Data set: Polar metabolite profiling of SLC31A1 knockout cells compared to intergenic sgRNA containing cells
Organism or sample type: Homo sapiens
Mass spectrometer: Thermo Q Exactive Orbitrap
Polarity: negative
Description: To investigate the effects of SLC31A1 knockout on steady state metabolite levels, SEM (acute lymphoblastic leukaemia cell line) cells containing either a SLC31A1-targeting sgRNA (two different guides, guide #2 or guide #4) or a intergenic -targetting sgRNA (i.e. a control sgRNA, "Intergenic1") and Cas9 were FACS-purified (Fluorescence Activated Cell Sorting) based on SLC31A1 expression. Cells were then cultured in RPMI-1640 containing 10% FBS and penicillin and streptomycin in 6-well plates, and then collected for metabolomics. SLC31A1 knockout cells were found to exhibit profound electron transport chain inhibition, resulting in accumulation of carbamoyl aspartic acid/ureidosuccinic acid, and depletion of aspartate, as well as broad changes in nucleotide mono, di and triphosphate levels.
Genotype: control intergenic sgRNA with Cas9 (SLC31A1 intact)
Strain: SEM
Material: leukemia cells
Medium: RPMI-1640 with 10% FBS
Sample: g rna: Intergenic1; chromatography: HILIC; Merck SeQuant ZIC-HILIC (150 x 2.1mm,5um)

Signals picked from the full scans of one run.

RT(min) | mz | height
16.08 | 221.970 | 1.8e5
16.08 | 293.891 | 1.6e5
16.12 | 116.928 | 9.4e5
16.12 | 245.954 | 3.7e5
16.12 | 311.902 | 1.1e5
16.12 | 294.889 | 1.1e5
16.12 | 308.953 | 9.4e4
16.20 | 141.002 | 2.0e5
16.22 | 208.935 | 2.1e5
16.24 | 370.945 | 1.3e5
16.24 | 210.932 | 9.7e4
16.26 | 351.003 | 3.2e5
16.28 | 328.925 | 4.1e5
16.28 | 238.128 | 1.0e5
16.32 | 214.984 | 1.9e5
16.36 | 96.977 | 3.4e5
16.42 | 96.977 | 3.2e5
16.48 | 116.929 | 1.1e6
16.50 | 237.125 | 6.5e5
16.50 | 94.993 | 3.0e5
16.54 | 139.007 | 1.2e5
16.58 | 233.924 | 2.8e5
16.60 | 135.030 | 3.6e5
16.64 | 250.948 | 2.4e5
16.64 | 286.912 | 1.4e5
16.66 | 96.977 | 3.2e5
16.66 | 294.179 | 1.5e5
16.66 | 236.105 | 1.4e5
16.68 | 94.993 | 3.4e5
16.74 | 135.030 | 4.0e5
16.80 | 94.993 | 3.4e5
16.82 | 392.864 | 1.2e5
16.88 | 414.845 | 9.8e4
16.90 | 155.947 | 3.0e5
16.92 | 231.974 | 2.2e5
16.92 | 235.954 | 1.3e5
16.92 | 174.962 | 9.7e4
16.94 | 314.886 | 2.1e5
17.00 | 313.931 | 2.3e5
17.02 | 76.970 | 9.1e5
17.04 | 261.966 | 1.1e5
17.04 | 268.010 | 1.1e5
17.27 | 94.993 | 3.6e5
17.37 | 180.958 | 1.0e5
17.39 | 94.993 | 4.3e5
17.41 | 154.960 | 1.6e5
17.45 | 138.020 | 4.1e5
17.45 | 222.915 | 9.3e4
17.51 | 354.879 | 1.0e5
17.57 | 94.993 | 4.2e5
17.57 | 138.020 | 3.8e5
17.57 | 254.919 | 1.7e5
17.65 | 172.970 | 1.5e5
17.71 | 204.913 | 9.3e4
17.73 | 96.977 | 3.0e5
17.75 | 376.861 | 1.1e5
17.79 | 310.878 | 1.2e5
17.81 | 350.871 | 1.0e5
17.83 | 96.977 | 2.7e5
17.85 | 384.876 | 9.3e4
17.95 | 80.012 | 1.4e6
17.95 | 802.741 | 3.2e5
17.99 | 789.743 | 9.1e4
18.01 | 789.408 | 3.5e5
18.01 | 767.418 | 3.3e5
18.03 | 144.975 | 8.7e5
18.03 | 860.053 | 3.3e5
18.03 | 162.903 | 1.7e5
18.03 | 188.930 | 1.2e5
18.03 | 944.028 | 1.0e5
18.05 | 309.951 | 1.7e5
18.05 | 817.402 | 1.2e5
18.05 | 732.429 | 1.1e5
18.05 | 185.972 | 1.0e5
18.05 | 207.953 | 1.0e5
18.05 | 456.939 | 1.0e5
18.05 | 438.865 | 9.7e4
18.05 | 134.986 | 9.3e4
18.07 | 266.929 | 3.0e5
18.07 | 547.827 | 2.2e5
18.07 | 269.958 | 2.2e5
18.07 | 306.922 | 1.7e5
18.07 | 772.749 | 1.4e5
18.07 | 489.853 | 1.4e5
18.07 | 754.422 | 1.2e5
18.07 | 244.963 | 1.2e5
18.09 | 246.942 | 4.0e5
18.09 | 228.942 | 3.6e5
18.09 | 164.978 | 2.1e5
18.09 | 560.317 | 1.7e5
18.09 | 378.886 | 1.6e5
18.09 | 168.962 | 1.5e5
18.09 | 350.975 | 1.4e5
18.09 | 845.230 | 1.2e5
18.09 | 211.953 | 1.1e5
18.09 | 222.915 | 1.1e5
18.09 | 580.814 | 1.0e5
18.09 | 683.777 | 9.0e4
18.09 | 768.087 | 8.9e4
18.10 | 314.900 | 1.1e6
